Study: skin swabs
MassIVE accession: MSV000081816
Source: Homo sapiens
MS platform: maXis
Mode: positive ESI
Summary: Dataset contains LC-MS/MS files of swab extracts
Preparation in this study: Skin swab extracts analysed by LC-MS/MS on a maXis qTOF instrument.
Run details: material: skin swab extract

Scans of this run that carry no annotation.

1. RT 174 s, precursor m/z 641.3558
199.0372 10%,
213.1015 10%,
267.8553 10%,
274.0558 8%,
276.1837 13%,
297.1881 9%,
318.1226 9%,
318.1790 7%,
319.1056 8%,
327.1997 11%,
345.1740 11%,
402.2166 9%,
422.1977 9%,
435.2011 9%,
453.3555 13%,
463.2043 7%,
544.2245 8%,
570.3123 10%,
571.3340 7%,
598.4296 9%,
599.1921 13%,
599.4166 10%,
610.2894 8%,
632.3003 15%,
638.2914 15%,
638.3403 8%,
639.4744 7%,
641.3538 100%

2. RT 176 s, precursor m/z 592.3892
89.0604 16%,
133.0866 100%,
147.1122 10%,
173.1351 9%,
175.0957 12%,
177.1121 42%,
205.0988 14%,
207.1181 9%,
259.1221 9%,
272.1336 9%,
288.0376 10%,
323.1992 8%,
325.0011 12%,
337.1469 10%,
353.0301 15%,
353.2177 10%,
373.1109 9%,
378.2137 14%,
411.2371 13%,
435.2528 10%,
467.2102 11%,
488.9329 9%,
496.9263 11%,
547.3199 20%,
554.2247 10%,
563.7733 12%,
575.2950 15%,
592.3809 52%

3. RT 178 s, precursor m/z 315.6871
89.0577 37%,
89.0833 84%,
149.0553 64%,
151.0977 100%,
177.1088 59%,
189.0401 39%,
197.1054 78%,
236.1360 8%,
248.1769 57%,
264.1870 25%,
281.1115 34%,
287.0428 37%,
288.1417 46%,
296.6743 78%,
307.6754 61%,
309.1936 29%

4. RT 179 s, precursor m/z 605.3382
103.0407 43%,
131.0694 41%,
132.0688 18%,
133.0810 12%,
177.1160 44%,
185.1128 17%,
191.0906 32%,
221.1281 20%,
235.1235 23%,
236.0893 12%,
341.1801 26%,
349.1216 23%,
363.1092 13%,
389.0014 13%,
391.1999 17%,
394.3036 14%,
430.2650 15%,
460.2782 17%,
474.2521 13%,
481.1947 13%,
528.0238 13%,
561.3143 12%,
563.6098 22%,
587.3387 14%,
591.3653 54%,
597.4363 27%,
603.1417 13%,
605.3307 100%

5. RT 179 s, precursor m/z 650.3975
107.0699 6%,
133.0816 5%,
157.0586 5%,
157.0850 6%,
164.9692 7%,
178.1190 9%,
262.1677 8%,
263.1580 5%,
266.9550 8%,
282.0415 5%,
323.1691 5%,
325.1279 4%,
377.0150 4%,
383.2218 5%,
392.2323 8%,
401.0615 4%,
409.0665 4%,
449.1560 4%,
460.2043 4%,
527.3281 6%,
530.6347 6%,
605.3292 16%,
614.9295 6%,
615.8211 4%,
632.3652 8%,
633.3884 5%,
647.5310 6%,
650.3907 100%

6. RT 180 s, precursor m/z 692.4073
133.0815 13%,
134.0888 14%,
214.0677 12%,
218.1455 29%,
262.1645 64%,
263.1694 10%,
306.1909 100%,
308.2034 9%,
350.2201 70%,
351.2158 15%,
394.2433 96%,
395.2074 10%,
395.2504 17%,
398.2780 10%,
438.2697 93%,
439.2758 14%,
482.2921 53%,
483.2971 30%,
526.3240 23%,
526.3575 10%,
622.9617 10%,
634.4376 9%,
672.3603 10%,
675.3742 19%,
676.4033 100%,
677.4101 53%,
678.4112 14%,
692.4042 38%

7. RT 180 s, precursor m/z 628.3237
155.1058 14%,
174.0949 11%,
179.1047 14%,
190.1037 13%,
280.1633 11%,
305.1420 10%,
311.2104 10%,
350.2248 14%,
355.1877 10%,
391.7350 11%,
393.2399 10%,
394.9707 9%,
427.2511 11%,
436.2245 12%,
439.5301 11%,
463.0340 13%,
503.8666 10%,
548.1086 11%,
569.3068 91%,
570.3212 27%,
571.2975 12%,
572.3242 11%,
598.0796 10%,
608.4015 11%,
613.3389 12%,
614.2903 25%,
618.1598 17%,
628.3298 100%

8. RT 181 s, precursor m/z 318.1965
89.0596 50%,
90.0640 10%,
102.0689 13%,
124.0809 13%,
133.0866 100%,
134.0856 19%,
155.0990 22%,
175.0994 5%,
177.1091 57%,
179.1301 7%,
183.1044 8%,
188.1399 15%,
188.1698 4%,
190.1254 12%,
193.0471 19%,
221.1362 15%,
256.8924 4%,
263.1423 5%,
265.1581 7%,
272.0804 9%,
276.8045 11%,
318.1971 8%

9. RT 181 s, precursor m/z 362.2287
89.0609 100%,
114.0697 42%,
138.1211 35%,
154.9618 29%,
177.1149 30%,
196.0832 43%,
199.1139 25%,
205.1273 27%,
213.0204 24%,
214.1699 38%,
229.1734 34%,
239.1568 54%,
248.1532 51%,
273.9579 30%,
274.1687 39%,
293.1792 27%,
299.1489 39%,
305.1539 53%,
306.1786 39%,
308.2002 27%,
309.2053 28%,
327.1834 30%,
331.6971 41%,
336.2027 75%,
337.2157 28%,
351.2136 49%,
354.7138 75%,
360.6938 44%

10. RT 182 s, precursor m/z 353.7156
89.0602 83%,
133.0853 40%,
134.0893 70%,
186.1099 34%,
187.1173 43%,
188.9542 43%,
195.1281 50%,
203.1260 35%,
204.1261 40%,
241.0810 48%,
247.0444 43%,
248.1463 59%,
250.1535 34%,
263.1809 31%,
283.1732 28%,
292.1774 76%,
293.1367 34%,
293.1673 34%,
298.0461 51%,
299.0386 38%,
310.2534 27%,
311.8717 35%,
312.0697 41%,
334.1850 47%,
335.1885 36%,
336.2043 100%,
337.1485 32%,
338.2015 34%

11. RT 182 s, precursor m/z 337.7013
89.0614 100%,
107.0854 32%,
133.0878 27%,
134.0871 37%,
144.0758 78%,
169.0979 27%,
177.1124 38%,
203.9868 32%,
211.0645 28%,
222.1374 22%,
240.1364 26%,
244.1524 27%,
252.1350 39%,
262.1621 46%,
268.9741 25%,
283.3340 15%,
301.0879 37%,
313.2090 30%,
319.2769 15%,
321.1402 35%,
322.1980 36%,
329.1846 83%,
329.6964 23%,
336.1858 40%

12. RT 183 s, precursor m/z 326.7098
89.0612 42%,
132.9872 6%,
133.0855 100%,
155.0953 4%,
168.0983 14%,
175.0922 15%,
204.1409 7%,
221.1291 16%,
221.9437 8%,
242.0145 15%,
243.1474 19%,
252.1255 25%,
263.8371 14%,
265.1721 33%,
267.2713 13%,
284.0594 19%,
284.1041 15%,
318.6973 16%

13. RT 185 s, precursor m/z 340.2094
85.1007 5%,
87.0468 12%,
89.0608 88%,
102.0664 8%,
103.0346 5%,
130.0843 7%,
131.0724 5%,
133.0850 100%,
134.0877 5%,
146.0958 8%,
155.1028 7%,
169.1946 5%,
175.0966 5%,
177.1127 53%,
178.1203 8%,
197.1242 5%,
221.1372 17%,
239.1411 5%,
295.1863 4%,
296.1801 8%,
301.1271 5%,
307.2705 4%,
309.1851 10%,
317.0645 8%,
318.2007 10%,
318.6941 5%,
319.1981 5%

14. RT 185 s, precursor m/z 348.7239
89.0603 78%,
90.0655 5%,
102.0662 21%,
103.0368 6%,
131.0737 11%,
133.0853 100%,
134.0962 7%,
146.0887 9%,
151.0942 16%,
155.0991 13%,
177.0841 5%,
177.1132 48%,
179.1259 7%,
192.9635 6%,
199.1235 22%,
219.1287 6%,
221.1392 27%,
256.1765 6%,
265.1619 20%,
287.1812 6%,
309.1875 11%,
327.1944 7%,
327.2595 5%,
328.2015 6%,
330.1892 7%,
333.1965 6%,
340.2056 30%,
340.7298 6%

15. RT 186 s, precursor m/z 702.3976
133.0820 3%,
134.0887 3%,
159.1218 3%,
162.0657 3%,
235.1048 2%,
240.1137 3%,
259.1446 3%,
282.1656 3%,
294.1324 3%,
333.2108 4%,
364.1489 3%,
382.2387 3%,
408.7960 3%,
478.0731 2%,
544.3596 3%,
573.2529 3%,
579.1607 3%,
593.3628 3%,
637.4072 3%,
643.8882 4%,
653.3572 3%,
675.3796 3%,
698.4489 3%,
699.4518 6%,
700.1907 4%,
700.7411 3%,
700.8882 3%,
702.3978 100%

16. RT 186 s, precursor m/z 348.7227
89.0400 6%,
89.0613 67%,
103.0408 14%,
104.0429 14%,
123.1161 19%,
131.0717 17%,
133.0862 100%,
134.0902 13%,
151.0984 14%,
160.9956 15%,
177.1113 54%,
188.1298 19%,
191.0376 13%,
218.1356 8%,
219.1935 18%,
221.1360 60%,
233.0888 12%,
234.9665 4%,
265.1797 18%,
276.1811 13%,
284.1517 21%,
294.0232 16%,
308.0282 16%,
340.2156 26%,
340.7145 22%,
346.2018 20%,
347.1458 11%

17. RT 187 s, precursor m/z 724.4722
91.0551 54%,
131.0723 100%,
133.0879 82%,
211.0624 37%,
221.1209 54%,
228.1208 74%,
230.8325 42%,
242.1412 96%,
245.1536 44%,
251.0997 36%,
264.0950 54%,
291.1443 50%,
301.2084 45%,
359.2299 47%,
414.2594 33%,
418.0619 49%,
446.9518 51%,
495.1277 38%,
520.3374 53%,
562.7911 44%,
585.4575 41%,
623.9491 36%,
632.2856 54%,
652.0033 41%,
676.3549 40%,
679.4195 38%,
721.6445 52%,
722.3392 34%

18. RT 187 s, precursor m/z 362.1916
103.0380 100%,
124.0757 26%,
133.0874 29%,
147.0634 49%,
157.0853 52%,
170.9597 23%,
176.0954 34%,
177.1078 17%,
185.0793 25%,
189.0480 26%,
207.1241 40%,
210.1093 40%,
250.0587 24%,
265.1679 28%,
287.1724 30%,
296.8560 21%,
298.9433 27%,
301.0125 17%,
307.1241 25%,
309.9429 31%,
322.0722 36%,
323.1729 29%,
333.6977 45%,
343.1329 26%,
355.7245 48%,
356.2134 25%,
360.2190 34%,
360.2553 41%

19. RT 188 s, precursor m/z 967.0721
229.9184 9%,
236.9595 4%,
345.1185 4%,
349.2393 6%,
380.9364 6%,
459.0575 4%,
533.0621 4%,
565.9567 5%,
647.0404 5%,
677.9665 9%,
705.0850 8%,
749.3543 8%,
767.7006 7%,
774.0270 4%,
789.9932 15%,
834.7937 5%,
922.0114 100%,
922.1259 4%,
923.0239 28%,
924.0166 4%

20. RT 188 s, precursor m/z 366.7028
89.0591 10%,
114.0652 5%,
226.1315 5%,
270.2474 8%,
281.0609 4%,
283.1659 7%,
324.0303 6%,
343.0278 4%,
349.1716 4%,
351.0635 4%,
365.1202 100%

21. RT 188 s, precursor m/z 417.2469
102.0606 10%,
127.1516 9%,
133.0842 11%,
177.1087 8%,
186.1123 7%,
193.0817 10%,
199.1343 6%,
212.1459 12%,
228.1227 100%,
229.1209 13%,
251.0883 5%,
261.1357 9%,
269.1510 13%,
279.9968 12%,
284.0573 6%,
290.1602 20%,
349.1750 9%,
350.2039 10%,
356.2002 8%,
371.2191 8%,
380.2280 13%,
392.6990 14%,
397.7326 7%,
408.6870 9%,
408.7261 37%,
409.2266 16%,
415.1657 24%,
415.7104 6%

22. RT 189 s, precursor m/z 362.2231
80.0558 11%,
87.0462 16%,
89.0596 94%,
90.0646 11%,
91.0785 10%,
119.0664 9%,
124.0818 8%,
133.0866 100%,
134.0931 12%,
146.0940 14%,
147.0437 11%,
151.0951 9%,
155.0998 14%,
175.0941 8%,
177.1127 98%,
193.0482 37%,
193.0858 9%,
195.0012 8%,
195.1280 8%,
199.1275 21%,
221.1456 25%,
243.1502 14%,
279.1433 11%,
300.9558 8%,
309.1884 10%,
327.1977 8%,
343.1343 27%,
360.2699 12%

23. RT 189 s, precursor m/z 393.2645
87.0441 47%,
89.0817 10%,
96.0826 55%,
103.0578 40%,
133.0846 90%,
149.0206 26%,
168.0239 29%,
177.1127 100%,
188.1282 28%,
209.1100 18%,
212.9837 29%,
221.1343 53%,
221.1589 19%,
239.1516 33%,
253.1533 33%,
283.1260 41%,
351.2014 60%,
355.2064 12%,
370.1969 29%,
377.2376 24%,
391.2089 54%

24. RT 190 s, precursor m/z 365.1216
89.0591 18%,
91.0925 8%,
133.0878 31%,
134.1010 12%,
156.0933 10%,
158.0993 7%,
177.1096 10%,
179.1170 10%,
187.0926 14%,
204.1146 9%,
208.0679 10%,
213.1297 10%,
221.1370 22%,
222.1365 12%,
227.1022 10%,
228.8944 8%,
241.1259 10%,
247.1723 9%,
288.0511 9%,
317.1795 9%,
319.1879 4%,
320.0890 7%,
320.2101 5%,
328.2011 8%,
346.1761 6%,
347.1382 11%,
363.1859 11%,
365.1219 100%

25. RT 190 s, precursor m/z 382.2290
89.0594 15%,
133.0829 100%,
166.0878 38%,
167.0890 15%,
173.1187 19%,
174.0729 23%,
177.1116 64%,
188.1029 22%,
190.0313 15%,
194.0952 20%,
199.1306 21%,
210.1201 25%,
218.1456 15%,
219.1197 15%,
254.1440 19%,
262.1640 19%,
265.1645 15%,
269.1046 17%,
329.1829 17%,
347.1634 16%,
349.1798 16%,
363.2201 24%,
363.7305 17%,
373.2145 17%,
373.7072 14%,
373.7327 18%,
374.2110 19%,
380.2529 15%

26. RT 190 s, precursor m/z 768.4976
177.1093 6%,
195.1153 5%,
219.1199 9%,
228.1293 9%,
237.1047 6%,
255.0675 9%,
277.0651 7%,
293.0724 7%,
308.1276 4%,
349.0045 7%,
379.1674 6%,
415.2006 4%,
490.2058 4%,
515.8911 8%,
520.1775 6%,
522.7748 5%,
525.1268 4%,
579.9540 5%,
583.8438 3%,
599.2477 6%,
668.8024 5%,
670.8571 6%,
672.6953 7%,
698.0854 6%,
724.4204 6%,
726.8259 5%,
763.3918 7%,
768.4927 100%

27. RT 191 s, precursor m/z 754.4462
86.0988 4%,
103.0410 7%,
112.8386 3%,
133.0850 15%,
177.0934 3%,
177.1180 4%,
186.0891 4%,
191.0930 4%,
211.1297 3%,
227.0998 3%,
228.1155 3%,
269.1150 5%,
304.1089 4%,
336.0228 4%,
397.2418 3%,
514.3190 3%,
531.0275 4%,
535.0864 3%,
579.0151 3%,
614.3298 3%,
631.8571 3%,
635.2681 4%,
640.9113 3%,
667.3181 3%,
675.9988 3%,
737.4335 8%,
749.0623 7%,
754.4443 100%

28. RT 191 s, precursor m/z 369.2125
89.0596 36%,
103.0403 90%,
103.0752 15%,
133.0871 100%,
155.1004 37%,
165.1125 10%,
177.1140 36%,
195.1232 10%,
199.1208 31%,
207.1198 12%,
209.0633 13%,
221.1283 19%,
245.9746 11%,
270.2444 18%,
271.1735 12%,
273.0770 15%,
281.1082 12%,
282.1656 10%,
285.1086 17%,
315.1635 10%,
315.1916 12%,
329.1268 21%,
335.1559 17%,
351.2393 13%,
353.2248 19%,
357.7800 12%,
367.1693 17%,
369.2076 47%

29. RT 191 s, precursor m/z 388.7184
89.0589 100%,
90.0674 27%,
103.0452 21%,
114.0909 25%,
131.0699 29%,
133.0820 23%,
144.0772 24%,
147.0649 82%,
147.0986 21%,
177.1065 20%,
178.1121 25%,
207.1251 29%,
221.1335 21%,
232.1243 23%,
235.1191 25%,
251.1764 22%,
254.1411 27%,
266.9973 23%,
295.1538 22%,
301.1269 23%,
310.2593 19%,
320.1820 34%,
327.1998 19%,
357.1956 28%,
360.1943 21%,
371.1511 20%,
380.1827 54%,
387.1799 20%

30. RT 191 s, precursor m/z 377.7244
89.0615 39%,
90.0666 21%,
103.0413 100%,
118.0482 25%,
123.1215 30%,
133.0819 22%,
166.0472 23%,
177.1162 35%,
209.1107 33%,
224.9994 38%,
227.1242 18%,
245.1219 13%,
254.1394 28%,
265.1189 11%,
265.1645 16%,
266.1750 22%,
274.8898 18%,
281.0539 11%,
285.7169 5%,
303.1859 18%,
306.1814 18%,
329.8969 10%,
339.0219 15%,
369.1814 21%,
370.7397 18%,
375.2248 5%,
376.1585 15%,
376.1967 25%

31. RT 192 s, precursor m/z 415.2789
89.0611 30%,
133.0863 100%,
145.0920 26%,
147.0978 13%,
151.0764 18%,
175.1002 33%,
177.1152 64%,
221.1393 25%,
243.1511 30%,
260.0628 14%,
263.1653 33%,
263.1857 38%,
277.8852 21%,
286.1535 16%,
295.1812 18%,
296.1508 22%,
301.1704 20%,
310.2007 16%,
318.1258 13%,
319.8184 27%,
354.1956 15%,
373.2373 16%,
374.1676 21%,
396.2535 25%,
399.2454 14%,
407.7537 19%,
413.6953 22%,
413.7238 17%

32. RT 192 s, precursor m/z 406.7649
89.0611 36%,
133.0838 93%,
134.0948 15%,
165.0905 17%,
177.1097 34%,
221.1428 25%,
224.1171 13%,
228.1152 30%,
233.1879 14%,
251.1626 14%,
259.2002 12%,
265.1629 27%,
274.2159 14%,
277.0927 14%,
364.0316 20%,
385.2634 21%,
393.1935 11%,
396.6778 28%,
397.9537 12%,
404.2026 18%,
405.1978 14%,
405.2539 100%

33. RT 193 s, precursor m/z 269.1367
129.0528 12%,
208.0908 25%,
214.1462 19%,
222.2171 17%,
224.1080 16%,
226.2496 13%,
232.0970 23%,
233.1203 29%,
235.1276 18%,
251.0252 18%,
269.1362 100%

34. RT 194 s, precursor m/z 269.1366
103.0719 21%,
166.9852 4%,
192.9582 29%,
209.9227 8%,
213.1040 15%,
217.1966 18%,
229.0448 20%,
239.9840 26%,
245.0498 6%,
251.0410 21%,
253.2204 24%,
269.1360 100%

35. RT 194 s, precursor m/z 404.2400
89.0611 5%,
103.0409 4%,
118.0883 7%,
133.0904 4%,
144.0815 5%,
149.0246 4%,
166.0871 6%,
177.1104 14%,
180.1189 5%,
188.1007 7%,
193.0495 100%,
194.0589 5%,
195.0905 5%,
210.1120 11%,
222.1370 4%,
237.0744 4%,
278.0962 4%,
287.1475 6%,
298.2033 4%,
324.1385 5%,
387.1649 18%,
388.1867 5%,
394.7533 5%,
395.2339 11%,
395.7321 8%

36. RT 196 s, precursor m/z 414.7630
89.0611 69%,
90.0633 9%,
103.0414 9%,
106.0251 11%,
113.0607 13%,
117.0922 9%,
118.0941 11%,
133.0853 100%,
134.0912 15%,
161.0960 9%,
170.0566 9%,
174.0923 13%,
175.0983 13%,
177.1148 44%,
199.1270 28%,
210.1449 8%,
221.1374 30%,
259.0745 11%,
265.1642 21%,
266.1743 10%,
295.1741 9%,
335.1933 11%,
340.8667 8%,
342.1606 8%,
362.2375 12%,
397.2366 21%,
406.2548 20%,
406.7653 12%

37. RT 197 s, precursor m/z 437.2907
89.0642 30%,
121.0852 36%,
133.0844 14%,
135.1155 33%,
138.1367 34%,
207.1374 34%,
209.0244 37%,
237.0746 11%,
239.1582 35%,
251.1406 37%,
265.1562 57%,
287.1472 37%,
287.9405 43%,
290.7884 48%,
340.6878 43%,
351.1911 25%,
354.1337 29%,
356.1795 49%,
401.2244 23%,
403.1849 14%,
408.2946 32%,
418.6688 32%,
418.9591 37%,
421.2629 12%,
425.7051 49%,
428.7844 48%,
435.2187 57%,
435.7253 100%

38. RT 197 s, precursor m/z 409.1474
89.0639 62%,
103.0369 36%,
133.0867 100%,
154.1039 57%,
168.1121 68%,
177.1239 70%,
211.0640 44%,
219.1062 53%,
233.0683 45%,
238.1460 38%,
239.1477 41%,
243.1546 62%,
265.1206 43%,
278.9143 43%,
327.1681 39%,
334.8103 32%,
347.0353 20%,
362.2575 47%,
388.2763 42%,
390.1961 34%,
391.8403 24%,
393.3340 10%,
406.2744 50%,
406.7154 7%,
407.0350 31%,
407.1889 41%,
407.2429 38%

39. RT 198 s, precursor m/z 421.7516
89.0585 78%,
103.0411 67%,
103.0601 32%,
103.0780 37%,
131.0707 41%,
133.0856 100%,
147.0731 27%,
191.0622 27%,
191.0974 22%,
209.0924 27%,
212.1413 23%,
235.1114 25%,
241.1399 28%,
243.1567 28%,
256.1700 26%,
308.1840 22%,
316.6992 34%,
317.1965 31%,
323.1695 24%,
324.1459 23%,
339.2110 24%,
376.1983 27%,
387.2191 23%,
402.1866 30%,
402.2126 30%,
419.2202 79%,
420.2162 38%,
421.7502 34%

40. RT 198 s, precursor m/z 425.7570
89.0593 61%,
89.0824 9%,
102.0729 13%,
120.0783 8%,
133.0871 100%,
134.0894 17%,
153.0923 8%,
161.1263 8%,
175.1019 12%,
177.1129 62%,
178.1178 12%,
195.1250 13%,
199.1249 19%,
219.1272 10%,
221.1414 48%,
239.1507 9%,
243.1480 9%,
251.1384 8%,
287.1792 10%,
309.1929 16%,
327.2037 16%,
348.2082 8%,
353.2286 9%,
362.1078 10%,
363.2017 9%,
369.1489 15%,
406.7536 8%,
423.1207 11%

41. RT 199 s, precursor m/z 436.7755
87.0412 19%,
89.0604 80%,
102.0688 13%,
103.0404 12%,
133.0865 100%,
133.1119 14%,
134.0997 15%,
155.1014 16%,
175.0924 15%,
177.1125 97%,
178.0167 12%,
178.1229 12%,
210.1147 15%,
221.1385 31%,
222.1469 25%,
239.1342 16%,
243.1548 17%,
251.1599 12%,
265.1614 41%,
389.1837 12%,
399.2583 12%,
406.2502 14%,
415.2648 12%,
416.1989 11%,
428.2652 45%,
428.7530 11%,
429.7451 12%,
435.2248 21%

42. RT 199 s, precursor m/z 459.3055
89.0630 100%,
130.0829 44%,
134.0949 48%,
175.0932 42%,
177.1153 67%,
188.1295 54%,
249.1661 39%,
283.1242 54%,
299.1025 39%,
327.6586 42%,
334.0969 37%,
353.2112 40%,
364.1210 40%,
406.7584 40%,
407.2558 42%,
411.2317 54%,
418.7388 38%,
419.2254 41%,
424.2440 38%,
427.2771 52%,
427.8782 58%,
434.1947 37%,
440.1595 43%,
441.2703 49%,
451.2591 44%,
455.0801 37%,
456.2336 57%,
457.2234 58%

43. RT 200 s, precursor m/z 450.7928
86.0959 4%,
89.0592 12%,
103.0401 10%,
133.0854 25%,
134.0911 5%,
144.0766 4%,
149.0253 9%,
177.1115 9%,
193.0482 97%,
194.0516 29%,
235.1161 4%,
237.0757 21%,
238.0799 5%,
265.1804 5%,
413.1822 4%,
431.1916 40%,
432.1809 8%,
439.7637 4%,
441.2652 6%,
443.7606 14%,
444.2733 5%,
449.1844 4%,
449.2079 5%,
449.2724 100%

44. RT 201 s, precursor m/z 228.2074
145.9294 100%,
183.1549 25%,
187.9527 8%,
209.1217 34%,
211.0937 56%

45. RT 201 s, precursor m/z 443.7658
87.0472 11%,
89.0600 38%,
103.0396 10%,
113.0624 11%,
121.0867 10%,
133.0871 46%,
134.0930 11%,
147.1028 30%,
162.1171 10%,
166.0885 23%,
177.1125 19%,
235.1173 9%,
236.1450 12%,
243.1505 16%,
249.1613 9%,
261.1325 9%,
276.1533 10%,
295.6913 9%,
298.9221 10%,
309.1875 13%,
341.1718 9%,
389.1640 10%,
395.2218 12%,
424.7436 11%,
427.2911 100%,
428.2976 19%,
436.7762 18%,
437.2739 9%

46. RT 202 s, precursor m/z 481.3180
89.0583 38%,
104.0458 45%,
129.0541 50%,
133.0854 65%,
174.0110 28%,
175.0907 27%,
177.1132 29%,
210.1514 33%,
211.0594 29%,
211.1560 63%,
219.1166 29%,
229.1207 31%,
247.1387 27%,
249.0411 23%,
277.0980 45%,
308.1856 19%,
309.1254 32%,
320.1075 28%,
378.0570 30%,
379.2265 33%,
397.2592 20%,
461.9106 19%,
462.3584 21%,
479.2524 100%

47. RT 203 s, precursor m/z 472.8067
89.0607 50%,
102.0722 14%,
103.0396 45%,
103.0709 14%,
113.0631 15%,
124.0785 32%,
132.1084 18%,
133.0869 100%,
133.1565 11%,
134.0985 12%,
147.1010 41%,
148.9058 12%,
161.1192 19%,
175.0553 13%,
175.0950 23%,
177.1128 38%,
178.1098 26%,
191.1306 19%,
199.1266 21%,
203.1264 18%,
235.1160 20%,
249.1705 17%,
392.2473 13%,
427.2861 13%,
457.2616 22%,
465.7771 29%,
466.2750 11%,
469.7842 11%

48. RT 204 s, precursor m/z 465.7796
83.0501 16%,
89.0583 49%,
103.0397 64%,
103.0727 38%,
119.0681 24%,
131.0721 28%,
133.0880 100%,
134.0898 20%,
147.0631 24%,
161.1172 17%,
163.0955 16%,
175.0965 18%,
177.1138 29%,
195.1190 22%,
206.0380 21%,
212.1300 26%,
235.1185 19%,
253.1262 15%,
329.1729 18%,
332.2058 21%,
337.1145 24%,
395.2320 17%,
438.7808 21%,
449.2540 29%,
450.9850 20%,
451.2997 19%,
463.2589 37%,
464.2477 19%

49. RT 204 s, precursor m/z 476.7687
87.0452 29%,
89.0624 80%,
103.0414 94%,
105.0549 27%,
131.0683 24%,
133.0871 100%,
147.0604 23%,
177.1115 54%,
193.0473 50%,
199.1225 26%,
209.0402 25%,
210.1147 22%,
221.1380 45%,
237.0702 22%,
261.1514 25%,
295.1715 37%,
343.1388 22%,
424.1678 24%,
442.9658 23%,
446.2520 29%,
446.8888 36%,
449.2060 24%,
450.7342 32%,
457.2817 30%,
461.2465 49%,
466.7950 23%,
468.7407 25%,
475.2279 46%

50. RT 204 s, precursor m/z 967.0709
411.2222 4%,
565.9601 5%,
922.0174 100%,
923.0154 15%,
965.5491 45%

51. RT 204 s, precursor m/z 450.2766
89.0590 63%,
164.9205 74%,
182.0816 77%,
193.0535 75%,
215.1046 97%,
217.0515 76%,
217.0770 66%,
219.1287 82%,
239.1512 71%,
245.0775 75%,
265.1680 67%,
275.1242 86%,
281.0625 47%,
281.1023 88%,
281.1397 81%,
283.1086 52%,
284.1786 83%,
302.6865 86%,
306.0337 54%,
325.1366 86%,
333.8557 67%,
338.1647 57%,
338.6952 81%,
363.2040 72%,
367.2067 90%,
377.1149 54%,
382.1951 100%,
432.1914 63%
